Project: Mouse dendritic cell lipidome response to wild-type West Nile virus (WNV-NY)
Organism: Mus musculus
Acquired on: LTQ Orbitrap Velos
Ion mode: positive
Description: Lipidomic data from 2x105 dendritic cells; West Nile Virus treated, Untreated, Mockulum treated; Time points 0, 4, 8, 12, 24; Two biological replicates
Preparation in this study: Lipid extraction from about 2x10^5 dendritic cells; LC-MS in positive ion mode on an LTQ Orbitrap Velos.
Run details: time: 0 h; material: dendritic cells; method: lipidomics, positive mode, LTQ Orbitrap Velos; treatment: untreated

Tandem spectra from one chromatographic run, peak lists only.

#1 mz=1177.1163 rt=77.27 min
875.980 100% / 903.949 88% / 791.889 75% / 763.836 71% / 735.816 43% / 423.503 38% / 819.900 34% / 451.482 34% / 889.987 26% / 918.033 26% / 479.667 23% / 805.857 23% / 833.948 21% / 932.102 18% / 707.754 18% / 946.048 17% / 777.870 16% / 959.985 16% / 861.929 15% / 1159.302 15% / 847.861 14% / 507.653 13% / 353.407 13% / 1120.726 11% / 367.412 11% / 409.370 9% / 339.387 7% / 973.976 7% / 465.532 6% / 521.526 6% / 535.668 6% / 988.284 6% / 381.404 6% / 325.386 6% / 931.489 6% / 1101.324 6%

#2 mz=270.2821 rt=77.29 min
158.169 100% / 252.194 60% / 253.240 30% / 228.006 16% / 210.043 15% / 194.091 8% / 99.930 7% / 214.120 6% / 212.037 5% / 167.097 5% / 151.154 5% / 242.263 4% / 197.142 4% / 217.095 3% / 213.210 3% / 172.174 3% / 140.089 3% / 147.126 3% / 144.074 3% / 234.151 3% / 253.952 2% / 138.086 2% / 141.097 2% / 186.171 2% / 123.103 2% / 210.930 2% / 205.240 2% / 111.993 2% / 201.095 2% / 237.243 2% / 224.153 1% / 164.153 1% / 113.108 1% / 173.154 1%

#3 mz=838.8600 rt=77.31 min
452.555 100% / 453.544 67% / 480.662 66% / 565.594 54% / 537.683 39% / 423.512 35% / 479.534 33% / 791.729 28% / 395.445 26% / 551.663 22% / 579.638 21% / 761.785 16% / 536.774 14% / 494.695 14% / 821.766 12% / 522.742 11% / 382.458 10% / 507.721 9% / 820.077 8% / 523.605 7% / 550.890 6% / 437.521 6% / 410.422 6% / 438.483 5% / 803.782 5% / 465.698 4% / 536.154 4% / 593.771 4% / 493.677 4% / 411.458 3% / 723.972 3% / 773.922 3% / 823.033 3% / 313.254 3% / 454.451 3% / 810.958 3%

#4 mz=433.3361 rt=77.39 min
289.129 100% / 275.100 91% / 141.068 73% / 127.166 72% / 320.905 60% / 322.972 36% / 377.075 36% / 307.223 33% / 149.003 32% / 415.348 32% / 293.181 28% / 99.131 24% / 416.338 19% / 319.030 8% / 167.049 6% / 414.433 6% / 322.006 5% / 323.928 5% / 210.974 4% / 397.271 4% / 279.329 3% / 208.858 3% / 378.145 3% / 245.038 3% / 223.205 3% / 302.263 3% / 287.899 2% / 387.358 2% / 391.458 2% / 276.192 2% / 290.005 2% / 405.225 2% / 215.200 2% / 375.344 2% / 335.310 2% / 271.234 2%

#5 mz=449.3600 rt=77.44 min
291.170 100% / 142.130 65% / 290.194 61% / 141.157 57% / 431.495 56% / 289.252 35% / 309.233 33% / 308.261 26% / 389.256 16% / 393.172 14% / 143.155 11% / 235.205 7% / 150.028 6% / 432.401 5% / 391.387 5% / 307.198 4% / 430.512 4% / 149.008 4% / 279.284 4% / 404.468 4% / 403.382 4% / 137.096 4% / 226.039 3% / 150.945 3% / 440.090 3% / 361.393 3% / 363.286 2% / 133.057 2% / 217.227 2% / 287.121 2% / 407.268 2% / 395.469 2% / 387.278 2% / 373.178 2% / 223.276 2% / 353.351 2%

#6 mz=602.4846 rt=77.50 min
584.610 100% / 585.520 57% / 567.477 30% / 156.160 26% / 414.341 24% / 528.485 15% / 560.583 14% / 462.414 14% / 545.629 13% / 289.356 12% / 555.363 11% / 557.396 11% / 498.374 10% / 439.408 10% / 566.681 8% / 346.182 8% / 497.451 8% / 249.209 8% / 543.228 7% / 314.137 7% / 393.465 7% / 546.730 7% / 292.157 7% / 428.410 7% / 378.678 7% / 517.230 7% / 318.231 7% / 500.599 7% / 200.208 6% / 434.471 6% / 558.614 6% / 518.599 6% / 512.526 6% / 533.461 6% / 515.954 6% / 290.197 6%

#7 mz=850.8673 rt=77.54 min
479.563 100% / 507.599 94% / 465.524 75% / 451.513 61% / 437.459 56% / 409.450 50% / 381.404 47% / 423.497 45% / 535.644 42% / 395.475 27% / 521.721 24% / 353.385 18% / 577.657 15% / 367.363 14% / 551.565 10% / 549.718 7% / 563.653 6% / 833.820 5% / 579.597 5% / 832.789 4% / 452.751 2% / 565.634 2% / 339.340 2% / 480.515 2% / 438.685 2% / 383.463 2% / 508.490 1% / 605.807 1% / 397.456 1% / 787.811 1% / 576.691 1% / 424.137 1% / 341.255 1% / 396.266 1%

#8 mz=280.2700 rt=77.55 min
280.267 100% / 263.240 72% / 245.229 50% / 109.102 12% / 95.087 11% / 123.118 9% / 114.092 8% / 149.134 8% / 165.165 8% / 128.108 7% / 135.118 7% / 151.150 7% / 97.102 7% / 179.181 7% / 163.150 7% / 121.102 6% / 137.134 6% / 142.124 6% / 147.118 5% / 156.140 5% / 161.134 5% / 175.150 5% / 184.171 5% / 170.156 4% / 198.187 4% / 133.102 4% / 221.229 4% / 189.166 4% / 100.077 4% / 111.118 3% / 165.129 3% / 119.087 3% / 107.087 3% / 139.113 2% / 219.213 2% / 167.145 2%

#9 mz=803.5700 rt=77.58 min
219.216 100% / 220.128 91% / 786.005 52% / 786.649 39% / 784.871 32% / 221.191 21% / 709.494 10% / 730.620 8% / 204.257 8% / 505.443 7% / 562.428 7% / 728.936 6% / 683.652 6% / 577.444 5% / 551.459 5% / 767.411 5% / 774.766 5% / 768.407 4% / 561.066 4% / 795.349 4% / 522.290 4% / 533.561 4% / 710.428 4% / 688.991 4% / 506.497 3% / 760.526 3% / 759.765 3% / 549.562 3% / 741.978 3% / 691.756 3% / 183.174 3% / 567.547 3% / 674.650 3% / 687.762 3% / 714.275 3% / 677.779 3%

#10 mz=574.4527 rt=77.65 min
556.540 100% / 557.607 94% / 447.451 59% / 503.525 33% / 566.641 24% / 539.386 23% / 544.458 21% / 516.589 19% / 529.577 18% / 542.356 15% / 538.513 14% / 461.185 13% / 133.062 12% / 418.468 11% / 458.377 11% / 540.686 11% / 462.152 10% / 322.299 10% / 195.086 10% / 332.235 9% / 386.443 8% / 476.563 7% / 513.546 7% / 293.366 6% / 482.375 6% / 345.191 6% / 213.256 5% / 189.135 5% / 198.099 5% / 254.773 5% / 148.095 5% / 300.156 5% / 179.175 5% / 533.452 5% / 224.085 4% / 514.612 4%

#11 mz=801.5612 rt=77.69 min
219.112 100% / 784.594 20% / 783.925 12% / 728.432 9% / 203.097 5% / 782.688 4% / 560.299 3% / 765.875 2% / 504.235 2% / 727.286 2% / 672.465 1% / 616.390 1% / 219.928 1%

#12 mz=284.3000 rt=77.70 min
267.309 100% / 266.298 63% / 249.259 44% / 248.301 30% / 164.163 6% / 149.190 4% / 138.155 3% / 136.072 3% / 199.242 3% / 214.274 3% / 224.233 2% / 170.220 2% / 152.112 2% / 172.207 2% / 156.194 2% / 213.209 2% / 183.203 2% / 129.161 2% / 142.146 2% / 182.201 2% / 223.093 1% / 109.141 1% / 153.201 1% / 151.196 1% / 206.255 1% / 101.102 1%
